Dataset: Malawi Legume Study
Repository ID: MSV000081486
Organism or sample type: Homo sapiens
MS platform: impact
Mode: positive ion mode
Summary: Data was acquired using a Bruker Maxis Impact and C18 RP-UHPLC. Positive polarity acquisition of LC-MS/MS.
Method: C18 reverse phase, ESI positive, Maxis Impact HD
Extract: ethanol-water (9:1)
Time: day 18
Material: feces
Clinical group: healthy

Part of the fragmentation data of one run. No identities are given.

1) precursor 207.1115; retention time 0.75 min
m/e,intensity
207.115,10000
196.039,430
190.048,457
172.954,484
172.059,726
171.016,941
166.104,430
165.122,699
162.048,806
161.026,726
160.037,430
155.975,430
146.061,591
143.997,430
130.068,565
124.114,672
84.961,457
84.084,779

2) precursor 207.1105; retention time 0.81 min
m/e,intensity
207.113,10000
204.058,977
200.993,945
197.014,521
196.082,1010
195.136,749
192.103,521
185.129,554
184.968,749
182.995,782
179.052,586
179.003,651
162.040,1335
103.077,1075
97.103,945

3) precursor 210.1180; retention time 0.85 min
m/e,intensity
210.114,10000
198.139,3834
193.063,3501
188.967,3001
186.978,3001
186.963,2668
175.043,5167
173.095,5000
169.026,7835
152.033,3001
125.983,4001
120.976,4001
112.989,3668
109.101,3168

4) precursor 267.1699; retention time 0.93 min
m/e,intensity
267.166,10000
262.139,458
258.059,701
257.049,512
251.155,485
251.130,728
251.095,566
251.021,458
250.181,674
250.140,3047
249.167,755
248.127,458
246.960,539
245.978,431
231.107,782
230.919,485
220.106,458
209.079,809
208.061,620
203.109,431
200.098,674
198.030,674
180.950,916
179.074,1348
163.023,431
160.982,647
153.959,566
138.063,1105
137.058,4583
135.007,458
122.033,458
110.103,566
97.938,1078
89.109,539

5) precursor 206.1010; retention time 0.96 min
m/e,intensity
193.991,200
189.075,1781
188.135,200
188.071,10000
170.057,282
159.090,534
159.037,289
147.065,1461
146.060,3428
144.084,1165
143.074,920
141.999,260
140.047,200
132.080,720
130.069,252
118.066,1379
115.054,519
105.038,423

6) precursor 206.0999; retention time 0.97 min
m/e,intensity
201.011,234
190.082,248
189.073,956
188.071,10000
171.056,263
170.059,301
160.092,325
159.092,373
147.062,449
146.137,239
146.060,3274
144.081,1276
143.075,487
132.080,449
118.064,1061
116.061,277

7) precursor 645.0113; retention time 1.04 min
m/e,intensity
645.013,7615
617.117,4046
540.831,3808
534.514,5711
500.560,5473
483.414,6188
481.951,7615
475.251,10000
453.073,5473
436.312,4046
434.777,4046
398.842,7854
386.137,7142
361.838,6188
338.106,6188
334.884,5238
323.052,4762
314.907,6188
185.077,4762
174.049,5950
150.062,6188

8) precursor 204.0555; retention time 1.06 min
m/e,intensity
189.075,859
188.072,10000
181.016,522
180.989,798
174.983,552
161.089,1013
159.087,1687
147.053,583
146.993,1196
146.063,798
144.076,1902
130.063,706
123.022,675
118.069,552
118.027,613
115.054,613
109.061,798

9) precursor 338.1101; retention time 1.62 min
m/e,intensity
338.110,2166
336.227,9067
336.176,515
332.229,225
327.040,300
320.220,322
318.168,204
316.842,247
296.965,225
289.923,279
286.107,225
282.030,525
277.122,225
265.031,461
264.020,439
253.084,311
251.131,214
234.997,279
214.044,322
210.043,279
208.125,214
207.120,858
206.118,10000
192.033,214
188.179,332
174.068,300
171.150,225
162.062,386
149.058,696
148.112,311
133.064,225
127.041,214
107.050,279

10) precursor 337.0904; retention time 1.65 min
m/e,intensity
335.162,339
332.029,262
328.003,277
312.924,308
312.035,339
309.812,354
300.047,493
285.146,293
282.033,308
273.022,524
264.135,524
262.057,323
228.916,416
228.055,293
207.124,2019
206.117,10000
206.078,848
199.096,323
188.163,354
178.048,447
175.116,370
172.154,354
171.148,262
165.798,385
164.041,323
157.125,323
149.061,893
147.072,447
129.140,385
114.089,816
107.050,739
86.099,339

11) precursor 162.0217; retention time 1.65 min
m/e,intensity
160.029,3593
151.028,2137
149.045,2914
148.039,5440
148.003,3204
145.047,2720
144.979,1942
144.049,10000
139.033,2720
138.986,5243
134.060,8641
127.977,3107
126.038,2331
121.107,3204
116.966,4662
116.047,5535
116.005,2621
115.990,2525
107.052,2137

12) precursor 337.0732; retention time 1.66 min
m/e,intensity
327.183,669
320.206,595
319.205,780
317.928,595
314.945,595
312.176,1041
310.134,595
297.874,1041
297.182,780
294.224,780
292.920,780
291.985,892
285.762,1227
282.026,1263
279.998,1115
277.147,1041
257.168,706
254.038,669
250.044,1227
246.144,1263
220.860,669
211.050,930
207.119,1004
206.119,10000
202.017,1078
188.173,2231
176.035,632
172.151,706
158.931,632
135.010,706
131.116,967
121.064,669
120.082,1078
107.052,706

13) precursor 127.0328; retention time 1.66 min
m/e,intensity
110.012,1641
102.970,1282
84.960,10000

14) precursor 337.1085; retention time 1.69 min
m/e,intensity
337.105,10000
329.928,316
326.369,307
320.101,162
309.071,171
304.904,136
302.879,145
299.971,239
295.182,222
284.795,239
284.103,435
283.817,171
280.173,162
269.097,213
257.046,239
249.081,188
248.907,205
241.779,154
218.088,162
211.033,188
206.120,222
203.948,307
203.060,196
201.978,188
196.004,256
195.019,205
188.023,162
183.033,222
181.042,154
177.010,239
173.018,239
169.075,205
149.059,222
143.017,247
139.886,307

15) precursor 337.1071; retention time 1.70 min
m/e,intensity
337.105,10000
322.120,247
319.212,220
317.137,150
316.149,326
313.205,168
301.043,176
294.904,168
292.963,168
292.163,150
292.018,362
282.060,194
258.942,150
228.964,282
226.116,141
224.939,282
220.134,229
215.060,212
207.119,353
206.991,247
206.120,1217
190.006,141
186.004,317
178.172,141
173.012,159
172.944,176
168.915,176
137.075,203
130.997,194
120.081,344

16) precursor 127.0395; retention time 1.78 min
m/e,intensity
127.038,10000
124.046,301
120.984,336
102.971,1858
85.961,407
84.960,3008
84.046,690
80.048,443

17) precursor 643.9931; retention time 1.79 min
m/e,intensity
640.224,5675
629.309,7030
609.198,4325
596.087,7030
588.574,7030
586.423,5406
582.208,4865
581.495,6487
581.253,9462
570.974,5949
565.463,5406
547.229,5949
545.936,8112
544.661,8650
543.848,4596
530.527,4865
527.535,6218
523.996,8112
517.021,9193
509.299,5675
500.485,7030
494.034,4865
489.877,7299
487.891,5406
486.822,6218
481.037,5137
441.241,10000
368.148,7299
366.829,5406
360.776,5406
328.891,7569
204.095,5137
190.967,6487
172.028,5137
111.045,4596
98.020,4865

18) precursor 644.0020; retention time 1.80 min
m/e,intensity
644.011,10000
626.061,741
622.023,1010
603.079,775
592.532,673
584.711,943
569.906,977
567.865,606
564.825,875
552.903,539
540.005,606
539.503,808
535.889,640
535.099,707
515.944,943
492.974,673
491.376,842
470.977,1986
452.865,741
418.131,606
401.363,1246
390.413,1179
364.426,808
361.834,606
336.036,842
330.998,1381
314.899,707
309.031,640
296.017,775
295.038,1077
252.982,741

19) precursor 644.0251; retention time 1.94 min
m/e,intensity
622.013,6216
580.358,4866
577.752,5134
576.600,5674
574.703,5405
572.792,8647
569.859,5405
569.063,7568
562.762,5405
534.084,7568
531.850,9732
531.018,8105
507.748,7568
488.798,4324
486.795,5405
477.877,6758
455.197,7837
407.175,6484
389.034,9458
366.364,7568
363.912,10000
359.443,7837
340.954,4324
336.898,6758
318.828,4324
308.008,4324
266.111,5405
187.023,7568

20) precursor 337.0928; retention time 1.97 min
m/e,intensity
335.176,4561
329.960,2632
328.070,2105
324.376,2456
320.218,1842
319.205,5702
318.873,1491
318.078,2193
312.971,2456
312.910,1579
310.921,2368
308.997,2193
301.787,2983
294.165,1579
292.938,1579
292.068,1491
272.181,1754
271.091,1579
255.053,2632
251.031,1929
250.965,2807
249.153,2456
243.083,2719
219.143,1404
206.117,10000
201.125,1842
199.076,1491
198.053,2632
197.038,2281
180.998,2017
171.032,1666
166.087,2456
157.004,1491
143.118,1929
116.072,1842
108.052,1404

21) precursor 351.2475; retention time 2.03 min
m/e,intensity
349.130,373
332.004,432
329.014,314
315.930,333
312.980,333
307.036,529
294.965,726
290.137,353
290.089,412
264.018,412
212.194,784
208.129,726
207.124,980
206.117,10000
202.187,529
185.159,333
154.938,333
149.059,432
141.020,510
140.067,432
131.088,490
128.102,333
108.049,353
107.051,588

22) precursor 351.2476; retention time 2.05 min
m/e,intensity
351.248,3769
349.157,337
349.010,308
333.214,352
332.223,455
322.914,279
306.808,381
303.178,660
302.910,469
284.959,279
282.908,367
280.996,748
272.944,396
271.902,367
259.079,469
257.130,308
252.927,499
246.736,455
240.083,469
235.111,455
234.010,367
232.974,367
217.128,279
207.126,543
207.088,279
206.119,10000
202.200,484
173.000,440
155.004,323
149.058,675
140.059,337
128.106,352
122.069,323
121.065,455
112.112,484
108.048,352

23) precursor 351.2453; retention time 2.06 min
m/e,intensity
351.245,4561
349.724,349
349.189,405
337.200,368
333.308,460
333.229,607
327.889,441
324.082,405
308.180,349
303.174,331
293.160,478
282.033,570
277.102,331
268.048,349
265.002,515
262.960,515
251.093,386
250.950,405
244.130,331
228.998,533
227.028,754
207.122,1691
206.181,441
206.118,10000
203.198,405
200.066,441
200.030,478
187.107,533
185.166,1305
165.992,294
162.053,368
157.133,349
150.061,331
149.058,405
128.108,735
125.094,312

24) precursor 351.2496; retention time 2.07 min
m/e,intensity
349.268,375
349.181,1056
333.217,704
333.014,399
332.219,516
322.912,469
321.153,375
318.114,704
317.915,516
302.902,610
300.879,610
287.902,469
277.216,399
275.074,634
269.979,399
267.029,704
261.158,634
256.101,469
240.922,563
237.027,446
219.003,469
208.120,986
207.122,845
207.051,516
207.029,399
206.119,10000
206.096,1736
205.110,657
196.883,493
163.034,399
149.058,540
112.105,610
111.046,540
107.049,774

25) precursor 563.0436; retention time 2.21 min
m/e,intensity
541.051,798
536.243,903
518.052,903
504.616,798
492.818,798
486.893,1423
478.960,764
466.899,764
454.438,764
451.127,764
439.172,1180
432.280,972
409.919,938
408.446,868
403.208,798
393.105,833
383.351,833
382.937,798
382.402,938
373.115,1111
365.004,798
364.023,903
358.051,938
344.985,1146
311.027,798
294.998,2257
293.997,1146
293.018,10000
291.142,764
271.029,833
269.093,798
239.113,1146
207.113,764
195.973,798
156.011,2257
128.069,972

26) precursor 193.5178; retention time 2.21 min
m/e,intensity
192.012,659
191.014,561
189.993,536
183.015,536
182.009,781
174.058,512
172.044,781
171.999,659
166.989,781
147.062,975
146.061,10000
135.044,2463
133.101,683
128.055,1097
124.020,439
117.088,659
108.042,732
107.066,854
101.058,439

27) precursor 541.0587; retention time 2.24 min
m/e,intensity
518.434,204
481.664,241
469.068,233
435.962,299
390.457,211
345.004,394
273.029,737
273.001,204
272.034,1503
271.126,328
271.032,10000
270.036,284
162.053,263
156.013,4019
140.019,204

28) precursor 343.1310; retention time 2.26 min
m/e,intensity
343.132,10000
339.927,791
337.159,459
334.138,485
326.926,434
313.201,536
307.105,485
300.094,867
300.046,791
295.108,587
285.089,587
282.076,638
277.911,459
254.072,408
252.036,714
244.927,816
227.125,587
215.107,612
215.065,919
213.070,510
213.048,408
210.107,612
195.066,663
179.080,663
175.115,688
163.072,663
160.982,434
149.024,688
140.070,434
136.933,1046
109.078,638

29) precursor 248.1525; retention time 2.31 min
m/e,intensity
248.154,8276
239.093,362
232.097,349
230.964,374
230.202,649
229.206,4768
227.148,612
226.097,1848
225.091,10000
221.087,337
211.076,687
210.068,662
207.081,1111
207.003,374
203.216,549
199.973,325
197.128,712
183.111,325
183.009,362
182.071,362
178.085,487
155.118,3921
155.069,537
153.093,325
129.135,637
121.067,549
120.056,699
120.034,374
119.050,774
113.065,437
112.112,1186
105.039,399
98.096,374
91.053,1049
84.082,475
75.092,374

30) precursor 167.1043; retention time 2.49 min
m/e,intensity
167.104,10000
162.008,2620
144.043,828
143.996,3447
142.988,966
139.116,1104
125.987,2137
125.931,552
124.089,690
102.971,2827
84.959,8379
84.041,724
